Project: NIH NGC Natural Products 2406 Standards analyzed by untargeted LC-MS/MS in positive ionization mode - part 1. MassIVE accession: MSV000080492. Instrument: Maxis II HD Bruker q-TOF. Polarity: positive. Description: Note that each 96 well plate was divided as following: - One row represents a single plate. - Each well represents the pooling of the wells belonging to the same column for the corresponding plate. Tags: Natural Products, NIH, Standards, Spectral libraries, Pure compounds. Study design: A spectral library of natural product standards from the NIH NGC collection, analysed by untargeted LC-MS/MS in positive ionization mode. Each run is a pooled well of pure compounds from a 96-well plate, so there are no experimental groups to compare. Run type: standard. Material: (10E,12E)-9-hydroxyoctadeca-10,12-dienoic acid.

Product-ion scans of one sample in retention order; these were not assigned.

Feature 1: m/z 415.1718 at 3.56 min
195.064 <100.0%>
179.033 <81.8%>
151.039 <31.0%>
152.045 <18.2%>
139.074 <13.6%>
95.049 <12.9%>
124.050 <8.8%>
196.069 <7.6%>
122.034 <7.4%>
96.056 <5.3%>
180.038 <5.2%>
167.068 <4.5%>
121.027 <3.6%>
137.024 <3.4%>
107.086 <3.0%>

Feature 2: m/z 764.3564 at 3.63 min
151.038 <100.0%>
235.096 <74.0%>
411.179 <73.8%>
711.313 <37.6%>
178.099 <33.6%>
327.122 <18.4%>
412.183 <14.6%>
712.319 <11.4%>
236.098 <8.3%>
533.213 <8.1%>
152.041 <7.7%>
535.234 <5.0%>
177.089 <4.9%>
179.101 <4.7%>
151.075 <4.4%>
729.331 <4.1%>
359.148 <3.9%>
163.074 <3.8%>

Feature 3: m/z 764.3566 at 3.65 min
151.038 <100.0%>
235.096 <52.8%>
411.180 <44.8%>
711.312 <24.2%>
178.098 <24.0%>
327.120 <17.0%>
412.182 <9.6%>
152.040 <8.8%>
236.098 <7.7%>
712.319 <6.8%>
179.103 <5.7%>
163.074 <5.6%>
533.216 <4.9%>
535.236 <4.1%>
151.073 <3.2%>

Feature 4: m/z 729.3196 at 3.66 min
151.039 <100.0%>
411.180 <55.5%>
235.096 <43.7%>
327.122 <42.5%>
178.099 <16.8%>
179.102 <13.3%>
165.091 <8.5%>
328.126 <7.6%>
711.306 <6.7%>
189.052 <6.4%>
412.191 <5.5%>
151.071 <5.5%>
535.240 <5.2%>
712.305 <3.3%>
729.316 <3.3%>
138.064 <3.2%>

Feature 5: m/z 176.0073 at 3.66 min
95.007 <100.0%>
86.002 <46.5%>
104.014 <44.4%>
125.010 <25.1%>
116.005 <23.7%>
77.002 <10.4%>
107.001 <9.8%>
95.967 <9.6%>
78.977 <7.4%>
95.998 <7.4%>
72.933 <7.1%>
118.943 <6.9%>
72.983 <6.7%>
117.002 <6.6%>
72.947 <6.2%>
99.988 <5.7%>
86.975 <5.5%>

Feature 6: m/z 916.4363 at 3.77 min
259.132 <100.0%>
151.038 <78.4%>
221.117 <59.7%>
203.104 <52.1%>
325.143 <48.1%>
137.059 <44.0%>
178.096 <38.5%>
397.198 <36.9%>
164.079 <36.6%>
326.147 <34.5%>
163.074 <34.2%>
151.074 <33.1%>
175.075 <31.4%>
241.120 <29.2%>
827.375 <27.4%>
177.094 <24.0%>
165.088 <20.1%>
189.088 <18.5%>

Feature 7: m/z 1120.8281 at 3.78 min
552.411 <100.0%>
227.174 <70.8%>
326.241 <30.1%>
199.178 <30.0%>
553.401 <19.8%>
340.265 <19.6%>
213.159 <19.2%>
86.094 <12.2%>
185.170 <11.4%>
295.807 <10.7%>
341.260 <10.7%>
411.331 <10.3%>
214.155 <10.0%>
281.224 <9.9%>
439.310 <9.9%>
453.340 <9.2%>
574.406 <8.7%>
228.171 <7.7%>

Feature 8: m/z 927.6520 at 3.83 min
335.187 <100.0%>
353.199 <87.6%>
317.178 <23.4%>
336.194 <19.0%>
613.415 <15.7%>
354.199 <14.3%>
631.437 <13.8%>
595.408 <12.4%>
631.404 <11.8%>
876.387 <10.2%>
632.429 <9.4%>
318.185 <7.1%>
596.410 <5.7%>
336.144 <5.1%>
335.117 <4.3%>
614.434 <3.5%>
613.312 <3.0%>

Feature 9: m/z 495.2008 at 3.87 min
165.055 <100.0%>
181.086 <61.7%>
231.100 <54.5%>
201.091 <46.2%>
247.136 <39.7%>
169.089 <34.0%>
195.103 <29.7%>
181.050 <29.3%>
194.090 <28.7%>
216.115 <24.1%>
249.113 <23.7%>
216.083 <23.1%>
179.070 <21.7%>
166.059 <20.8%>
221.117 <17.9%>
232.107 <17.4%>
209.117 <16.9%>
154.063 <16.7%>

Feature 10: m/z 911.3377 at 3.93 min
193.086 <100.0%>
467.167 <39.9%>
407.147 <21.5%>
133.063 <13.2%>
194.089 <12.4%>
165.090 <12.1%>
468.173 <10.9%>
408.151 <7.0%>
150.065 <4.6%>

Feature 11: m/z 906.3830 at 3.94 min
193.085 <100.0%>
392.775 <25.6%>
194.086 <23.7%>
133.064 <19.0%>
353.216 <17.0%>
211.902 <15.1%>
151.070 <14.5%>
612.427 <14.5%>
611.397 <14.2%>
385.165 <13.9%>
347.209 <13.6%>
193.178 <12.1%>
192.078 <11.0%>
463.267 <10.6%>
175.080 <10.3%>
187.149 <9.9%>
225.164 <9.2%>
165.085 <9.1%>

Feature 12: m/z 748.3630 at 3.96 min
165.091 <100.0%>
151.038 <35.6%>
163.075 <29.8%>
193.085 <24.1%>
194.093 <18.1%>
137.058 <12.6%>
177.092 <12.0%>
445.165 <11.0%>
164.079 <8.4%>
162.066 <8.1%>
397.201 <7.6%>
323.131 <7.5%>
178.097 <7.4%>
395.186 <7.4%>
535.234 <7.4%>
241.120 <6.9%>
695.316 <6.6%>
341.138 <6.6%>

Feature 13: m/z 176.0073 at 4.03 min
95.009 <100.0%>
86.006 <35.5%>
116.005 <32.6%>
76.998 <29.0%>
125.011 <24.9%>
146.003 <14.8%>
106.999 <13.5%>
126.009 <13.2%>
107.985 <11.8%>
104.011 <11.4%>
85.984 <9.9%>
105.012 <9.7%>
87.927 <4.7%>

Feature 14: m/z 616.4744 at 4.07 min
423.311 <100.0%>
109.102 <86.9%>
251.202 <68.2%>
269.214 <61.7%>
155.106 <59.9%>
441.325 <39.1%>
277.216 <35.7%>
173.116 <33.4%>
424.316 <22.9%>
107.085 <21.6%>
83.084 <17.7%>
563.439 <15.6%>
121.098 <14.5%>
111.083 <13.9%>
215.186 <13.5%>
167.154 <10.9%>
378.307 <10.2%>
138.096 <9.0%>

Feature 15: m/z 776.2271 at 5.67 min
299.061 <100.0%>
355.072 <90.1%>
371.102 <57.1%>
223.063 <52.1%>
225.042 <52.0%>
73.046 <41.9%>
429.086 <41.4%>
285.008 <39.1%>
359.027 <38.1%>
281.049 <28.0%>
356.069 <25.4%>
297.081 <25.3%>
91.057 <24.8%>
167.054 <23.3%>
300.064 <22.0%>
266.996 <17.3%>
445.120 <17.0%>
226.042 <14.6%>

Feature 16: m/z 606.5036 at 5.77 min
279.229 <100.0%>
95.085 <31.5%>
81.068 <26.0%>
261.222 <11.9%>
173.128 <8.7%>
280.229 <8.5%>
135.115 <8.3%>
209.153 <6.9%>
109.100 <6.8%>
137.132 <6.4%>
195.136 <6.0%>
243.204 <5.7%>
123.117 <5.2%>
121.099 <5.0%>
93.069 <4.2%>
293.246 <4.1%>
161.133 <4.0%>
123.088 <3.8%>

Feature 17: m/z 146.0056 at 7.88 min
134.920 <100.0%>
116.909 <28.1%>
123.991 <27.3%>
72.936 <25.6%>
115.976 <19.7%>
70.941 <19.0%>
71.928 <18.8%>
95.009 <18.8%>
106.925 <15.5%>
100.939 <15.1%>
119.932 <13.6%>
88.950 <13.2%>
106.976 <13.0%>
108.015 <12.1%>
107.000 <10.4%>
118.944 <9.3%>
125.958 <9.3%>
120.941 <9.2%>

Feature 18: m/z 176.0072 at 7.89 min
95.009 <100.0%>
86.004 <48.6%>
116.006 <38.9%>
104.014 <28.1%>
125.009 <16.4%>
86.993 <13.8%>
76.998 <12.2%>
146.008 <10.4%>
96.003 <9.5%>
106.999 <7.2%>
77.987 <6.9%>
87.999 <5.6%>
97.998 <5.4%>
105.012 <5.2%>

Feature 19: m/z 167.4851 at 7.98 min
100.000 <100.0%>
101.998 <49.1%>
108.018 <43.2%>
109.006 <30.6%>
101.004 <21.8%>
139.020 <18.5%>
137.012 <12.2%>
99.010 <11.2%>
104.981 <10.7%>
92.985 <10.0%>
111.001 <9.4%>
151.999 <8.2%>
112.004 <7.9%>
124.000 <7.3%>
124.097 <7.3%>
78.015 <7.0%>
87.018 <6.9%>
129.013 <6.8%>

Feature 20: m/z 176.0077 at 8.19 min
95.009 <100.0%>
86.004 <60.6%>
116.005 <36.9%>
86.997 <19.3%>
104.014 <17.8%>
125.010 <16.7%>
146.009 <8.4%>
77.988 <7.4%>
107.995 <6.8%>
137.004 <4.9%>
98.000 <4.1%>
76.997 <3.5%>
95.998 <3.5%>
146.100 <3.2%>
108.995 <3.0%>

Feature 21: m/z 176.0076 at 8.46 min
95.008 <100.0%>
104.015 <86.4%>
116.005 <79.5%>
86.003 <73.1%>
77.987 <23.3%>
125.010 <20.2%>
96.004 <17.0%>
116.993 <15.2%>
107.000 <14.9%>
103.999 <14.5%>
86.994 <12.0%>
76.997 <11.8%>
105.020 <11.5%>
72.987 <9.3%>
117.997 <8.8%>
102.951 <8.1%>
110.999 <7.1%>
107.997 <6.0%>
